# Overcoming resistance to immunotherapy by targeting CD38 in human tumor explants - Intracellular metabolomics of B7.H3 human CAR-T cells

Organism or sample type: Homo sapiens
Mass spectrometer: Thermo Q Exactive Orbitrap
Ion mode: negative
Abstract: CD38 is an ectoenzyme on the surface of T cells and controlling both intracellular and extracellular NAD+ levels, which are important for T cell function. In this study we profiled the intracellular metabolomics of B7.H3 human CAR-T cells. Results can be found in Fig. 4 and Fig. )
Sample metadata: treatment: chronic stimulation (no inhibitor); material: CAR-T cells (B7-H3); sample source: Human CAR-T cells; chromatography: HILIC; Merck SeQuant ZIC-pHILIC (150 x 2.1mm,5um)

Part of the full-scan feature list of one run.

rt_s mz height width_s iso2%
1078 832.713 1.3e6 13 -
1078 946.666 1.3e6 17 -
1078 830.051 9.0e5 16 -
1078 759.409 8.0e5 6 -
1078 409.356 6.2e5 13 -
1078 354.859 5.0e5 8 -
1078 162.904 4.2e5 13 -
1079 162.967 1.8e6 21 -
1079 799.728 1.3e6 17 -
1079 662.775 7.0e5 7 -
1079 373.884 5.6e5 11 -
1079 356.374 5.3e5 8 -
1079 794.730 4.9e5 14 -
1079 162.971 4.3e5 13 -
1079 100.989 4.2e5 8 -
1079 288.887 4.2e5 5 -
1079 646.786 3.4e5 15 -
1080 587.796 1.4e6 14 -
1080 737.417 9.3e5 6 -
1080 938.678 8.9e5 13 -
1080 780.233 5.1e5 9 -
1080 727.750 4.9e5 8 -
1080 376.370 4.2e5 15 -
1080 180.932 3.4e5 17 -
1080 478.856 2.9e5 13 -
1081 840.703 1.9e6 16 -
1081 342.883 6.1e5 14 -
1081 418.840 5.7e5 11 -
1081 208.953 4.2e5 11 -
1081 372.893 3.8e5 21 -
1081 288.895 3.7e5 16 -
1081 866.042 3.5e5 10 -
1081 524.805 3.2e5 11 -
1082 138.941 1.4e6 23 -
1082 734.736 1.3e6 17 -
1082 356.872 5.9e5 13 -
1082 122.963 4.6e5 15 -
1082 500.823 4.4e5 14 -
1082 352.868 3.7e5 16 -
1082 917.701 3.3e5 6 -
1084 284.898 8.0e5 23 -
1084 523.809 2.9e5 8 -
1084 222.923 1.8e5 16 -
1085 302.890 4.8e5 11 -
1085 417.844 3.3e5 14 -
1085 991.660 3.1e5 7 -
1085 568.803 2.1e5 8 -
1086 206.911 3.9e5 20 -
1086 701.750 2.6e5 23 -
1086 778.065 2.5e5 9 -
1086 240.949 1.9e5 18 -
1087 182.931 9.4e5 25 -
1087 200.941 4.6e5 23 -
1087 122.972 3.0e5 13 -
1088 160.949 5.1e5 24 -
1088 306.921 3.9e5 23 -
1088 95.986 2.9e5 28 -
1090 134.985 2.1e5 41 -
1092 139.975 5.1e5 30 -
1092 260.879 1.8e5 19 -
1093 116.959 1.0e6 37 -
1093 200.957 3.7e5 31 -
1093 648.767 1.9e5 20 -
1094 91.022 5.0e5 108 -
1095 754.733 2.0e5 20 -
1096 681.754 2.2e5 22 -
1096 787.719 2.0e5 14 -
1113 156.908 3.8e5 65 -
1139 94.993 7.8e5 17 -
1158 94.993 9.0e5 17 -
1167 83.025 2.5e5 5 -
1182 94.993 9.8e5 24 -
1191 94.993 1.0e6 5 -
1191 347.886 1.9e5 5 -
1197 83.025 2.3e5 5 -
